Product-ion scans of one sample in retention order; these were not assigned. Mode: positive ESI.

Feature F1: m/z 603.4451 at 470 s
strong (>30%): 603.4452
weak (<5%): 585.0309 601.3775 601.4249

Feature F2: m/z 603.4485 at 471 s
strong (>30%): 603.4477
weak (<5%): 601.3825 601.4351

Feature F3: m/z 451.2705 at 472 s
strong (>30%): 451.2679
medium (5-30%): 205.1552 215.1416 229.1588 233.1537 395.2104
weak (<5%): 125.0521

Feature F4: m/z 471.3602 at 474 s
strong (>30%): 383.3323 425.3456 453.3338 454.3386
medium (5-30%): 109.1059 135.1169 217.9587 367.3000 426.3514

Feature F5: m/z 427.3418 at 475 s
strong (>30%): 427.3410
medium (5-30%): 125.0952 151.0746 179.0698 197.0824 225.0762

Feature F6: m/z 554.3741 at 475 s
strong (>30%): 554.3732
medium (5-30%): 551.3693 551.6310

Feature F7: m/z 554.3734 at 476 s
strong (>30%): 554.3718
medium (5-30%): 517.3311 551.6364
weak (<5%): 495.3431 552.6310

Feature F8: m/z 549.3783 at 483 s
strong (>30%): 549.3780
medium (5-30%): 547.3624
weak (<5%): 421.2212 546.4061 547.3116

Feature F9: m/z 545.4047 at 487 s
strong (>30%): 545.4070
weak (<5%): 307.2701

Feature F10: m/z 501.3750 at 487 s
strong (>30%): 501.3793
medium (5-30%): 442.2140 498.2783
weak (<5%): 386.1628 499.2897 499.3690

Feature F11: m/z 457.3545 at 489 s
strong (>30%): 457.3529

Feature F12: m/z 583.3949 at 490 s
strong (>30%): 583.3955
weak (<5%): 523.3350

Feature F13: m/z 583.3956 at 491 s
strong (>30%): 583.3962
medium (5-30%): 558.0129

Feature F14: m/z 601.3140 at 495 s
strong (>30%): 315.0975 601.3137
medium (5-30%): 179.0678 259.0347 316.1007 471.1776 499.2440 501.2607 527.2411 545.2504
weak (<5%): 159.0175 213.0289 241.0248 287.1031 369.1124 427.1857 443.1847 445.1975 472.1843 500.2480 528.2437 546.2557

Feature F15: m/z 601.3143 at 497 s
strong (>30%): 315.0978 601.3141
medium (5-30%): 179.0676 259.0344 316.1003 471.1794 499.2456 527.2420 545.2509
weak (<5%): 159.0182 180.0709 213.0288 241.0234 425.1734 427.1828 443.1826 445.1966 472.1835 500.2515 501.2627 528.2457 546.2567

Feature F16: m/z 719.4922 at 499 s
strong (>30%): 719.4943
weak (<5%): 184.0721 716.4489 717.5093

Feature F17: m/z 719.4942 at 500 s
strong (>30%): 719.4954
weak (<5%): 716.4518 717.5041

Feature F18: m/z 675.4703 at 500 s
strong (>30%): 675.4686
weak (<5%): 200.9546 672.4805 673.4423

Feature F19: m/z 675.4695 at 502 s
strong (>30%): 675.4677
weak (<5%): 672.4558 673.4857

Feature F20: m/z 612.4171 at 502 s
strong (>30%): 612.4179
medium (5-30%): 283.2635 609.3423 610.3500
weak (<5%): 269.1367 284.2744

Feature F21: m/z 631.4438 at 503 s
strong (>30%): 631.4421
weak (<5%): 629.4077 629.4401

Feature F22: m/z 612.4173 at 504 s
strong (>30%): 612.4169
medium (5-30%): 609.3344 610.3444
weak (<5%): 167.1047 259.0429 265.1177 283.2576 284.2655 317.1753

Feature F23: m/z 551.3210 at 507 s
strong (>30%): 551.3196
medium (5-30%): 449.2538 451.2672 477.2484 495.2566
weak (<5%): 298.3520 313.2022 393.1806 421.1843 450.2469 452.2760 478.2504 493.2475 496.2583 549.3055

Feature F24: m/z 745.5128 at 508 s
strong (>30%): 745.5111
weak (<5%): 184.0717 227.1285

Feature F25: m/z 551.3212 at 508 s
strong (>30%): 551.3212
medium (5-30%): 449.2502 451.2701 477.2479 478.2483
weak (<5%): 298.3504 321.1729 450.2605 452.2733 495.2582 496.2711 549.3085

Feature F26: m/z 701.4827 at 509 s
strong (>30%): 701.4849
weak (<5%): 699.4595

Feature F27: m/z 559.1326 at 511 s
strong (>30%): 559.1340
medium (5-30%): 557.4004

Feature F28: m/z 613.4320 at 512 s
strong (>30%): 613.4313
medium (5-30%): 611.4088 611.9095
weak (<5%): 283.2596 284.2749 317.1726 610.3558

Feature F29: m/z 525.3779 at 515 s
strong (>30%): 525.3774
medium (5-30%): 522.6001 523.3597
weak (<5%): 507.4114

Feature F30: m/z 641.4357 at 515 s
strong (>30%): 641.4386
weak (<5%): 638.4627 638.6168 639.4152

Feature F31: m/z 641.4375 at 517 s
strong (>30%): 641.4379
weak (<5%): 227.1238 283.2669 311.2962 639.4042

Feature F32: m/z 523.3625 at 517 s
strong (>30%): 523.3602
medium (5-30%): 339.2877 521.3474
weak (<5%): 211.0935 507.4173

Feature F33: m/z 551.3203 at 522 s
strong (>30%): 551.3185
medium (5-30%): 298.3503 449.2448 451.2696 477.2472 495.2552 549.3836

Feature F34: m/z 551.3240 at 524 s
strong (>30%): 549.3094 549.3710 549.4030

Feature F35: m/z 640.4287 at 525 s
strong (>30%): 640.4282
medium (5-30%): 283.2639 311.2964

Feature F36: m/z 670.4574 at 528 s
strong (>30%): 670.4560
weak (<5%): 346.7841 667.0778 667.4120 668.5124

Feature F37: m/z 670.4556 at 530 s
strong (>30%): 670.4576
weak (<5%): 667.0901 667.5150

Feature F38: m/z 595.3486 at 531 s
strong (>30%): 595.3491
medium (5-30%): 539.2855
weak (<5%): 184.8894 465.2167 540.2913 593.3994

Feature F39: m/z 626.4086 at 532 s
strong (>30%): 623.0338
medium (5-30%): 541.0115 624.0351 626.4119
weak (<5%): 267.9409 290.9315 331.9569 351.9618 393.9760 394.9743 414.9806 456.9933 457.9865 477.0009 477.9930 478.9879 540.0072 542.0156 559.0239 622.0302 622.9296 623.3895

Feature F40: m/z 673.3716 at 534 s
strong (>30%): 670.4581 670.9593 671.4617
medium (5-30%): 407.2042 669.9524 673.3745
weak (<5%): 408.2185 571.3142 617.3093 652.4206 670.3641

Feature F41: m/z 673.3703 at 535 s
strong (>30%): 670.4573 670.9570 671.4603
medium (5-30%): 669.9562 673.3763
weak (<5%): 184.8879 407.2033

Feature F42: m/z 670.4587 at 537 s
strong (>30%): 670.4574
medium (5-30%): 197.0088 667.0837 667.4199 667.5108

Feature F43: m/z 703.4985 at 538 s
strong (>30%): 703.4983
medium (5-30%): 699.9781 700.4804 700.9821 701.4966
weak (<5%): 699.4750

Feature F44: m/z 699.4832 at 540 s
strong (>30%): 699.4756
weak (<5%): 351.2232 467.3092 697.5143

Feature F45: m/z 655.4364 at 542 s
strong (>30%): 655.4319
medium (5-30%): 653.4127

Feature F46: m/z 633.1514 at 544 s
strong (>30%): 633.1517
weak (<5%): 223.0652 224.0674 301.0605 343.0164 355.0694 356.0730 357.0710 631.4750

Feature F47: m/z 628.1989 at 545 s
strong (>30%): 223.0606 281.0496 285.0109 355.0673 356.0652 357.0682
medium (5-30%): 73.0465 207.0335 225.0407 267.0007 282.0544 299.0641 300.0586 341.0152 342.0203 359.0294 371.0952 372.1077 625.0250 625.4626

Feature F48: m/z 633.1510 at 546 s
strong (>30%): 633.1497
weak (<5%): 356.0714 357.0691

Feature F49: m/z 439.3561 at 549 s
strong (>30%): 439.3576
medium (5-30%): 95.0830 121.0988 123.1170 137.1329 147.1170 207.1729 231.2111 233.1524 287.2343 301.2190 437.2371
weak (<5%): 149.1332 187.1497 189.1620

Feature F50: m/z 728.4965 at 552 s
strong (>30%): 728.5005
medium (5-30%): 724.9622 725.4917
weak (<5%): 702.4548 725.9629

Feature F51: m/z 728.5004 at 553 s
strong (>30%): 728.4983
weak (<5%): 679.4658 724.9705 725.4843 725.8242 726.1712 726.4837

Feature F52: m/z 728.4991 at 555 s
strong (>30%): 728.4995
weak (<5%): 175.1328 725.5061 725.8362 725.9662 726.1600 726.5104

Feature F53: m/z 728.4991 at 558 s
strong (>30%): 728.4991
weak (<5%): 184.8873 337.1026 725.5039 725.8316 726.1692 726.5026

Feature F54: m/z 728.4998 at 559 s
strong (>30%): 728.4982
weak (<5%): 337.1004 725.1696 725.5034 725.8382 726.1681 726.5010

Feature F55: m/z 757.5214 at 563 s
strong (>30%): 757.5197
medium (5-30%): 184.0731 284.8165 755.5778
weak (<5%): 505.3981

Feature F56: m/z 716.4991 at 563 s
strong (>30%): 713.4729 713.9811
medium (5-30%): 117.0893 690.4689 690.9945 714.4779 714.9828

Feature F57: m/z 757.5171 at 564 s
strong (>30%): 757.5222
weak (<5%): 80.9466 184.0725 284.8118

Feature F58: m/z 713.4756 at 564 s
strong (>30%): 713.4752
medium (5-30%): 284.8145 690.9689
weak (<5%): 467.3206 690.4729 710.4761

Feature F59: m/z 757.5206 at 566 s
strong (>30%): 757.5201
weak (<5%): 184.0730

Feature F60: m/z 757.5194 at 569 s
strong (>30%): 757.5201
weak (<5%): 184.0723 505.3423

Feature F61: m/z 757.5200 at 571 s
strong (>30%): 757.5201
weak (<5%): 184.0719 284.8080

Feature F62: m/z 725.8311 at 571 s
strong (>30%): 725.8337
weak (<5%): 80.9454 723.5327

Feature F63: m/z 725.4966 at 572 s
strong (>30%): 725.4966
medium (5-30%): 80.9454 284.8105 722.4152

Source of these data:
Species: Homo sapiens
Mass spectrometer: maXis
This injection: clinical group: pregnant; method: C18 RP-UHPLC, positive, Bruker maXis Impact; treatment: before probiotic supplement; material: vaginal swab
Dataset: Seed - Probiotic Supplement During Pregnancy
